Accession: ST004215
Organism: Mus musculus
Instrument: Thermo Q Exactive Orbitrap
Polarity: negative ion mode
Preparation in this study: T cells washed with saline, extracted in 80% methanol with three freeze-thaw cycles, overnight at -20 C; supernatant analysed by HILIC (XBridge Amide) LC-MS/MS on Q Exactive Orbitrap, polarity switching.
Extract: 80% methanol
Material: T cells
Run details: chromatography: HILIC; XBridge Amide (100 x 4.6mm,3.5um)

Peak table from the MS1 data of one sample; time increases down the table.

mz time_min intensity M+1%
243.1599 5.70 4.9e4 -
210.9315 5.70 3.9e4 -
181.0983 5.70 3.5e4 -
116.1062 5.72 6.3e4 -
131.0663 5.72 3.9e4 -
171.0564 5.72 3.7e4 -
213.1494 5.72 2.8e4 -
254.9676 5.75 6.5e4 -
176.0928 5.75 6.3e4 -
118.8982 5.75 3.3e4 -
161.0819 5.78 5.4e4 -
123.0087 5.78 4.2e4 -
111.0087 5.78 4.0e4 -
112.0517 5.78 3.1e4 -
229.0981 5.78 2.7e4 -
211.0587 5.81 4.5e4 -
209.0454 5.81 4.1e4 -
190.0544 5.84 2.0e5 -
130.0708 5.84 1.3e5 -
171.0275 5.84 9.3e4 -
99.0086 5.84 9.3e4 -
144.0414 5.84 5.5e4 -
215.0326 5.84 4.8e4 -
169.0118 5.84 4.7e4 -
227.0326 5.84 4.4e4 -
127.9966 5.84 3.9e4 -
131.0544 5.84 3.2e4 -
187.0513 5.84 2.7e4 -
131.2287 5.84 2.6e4 -
131.0349 5.87 3.0e5 -
116.0676 5.87 1.7e5 -
89.1127 5.87 1.6e5 -
131.0926 5.87 1.4e5 -
143.0212 5.87 5.6e4 -
138.0276 5.87 4.1e4 -
118.0225 5.87 3.9e4 -
134.0538 5.87 3.6e4 -
96.9875 5.87 3.4e4 -
127.0763 5.87 2.9e4 -
138.0306 5.87 2.7e4 -
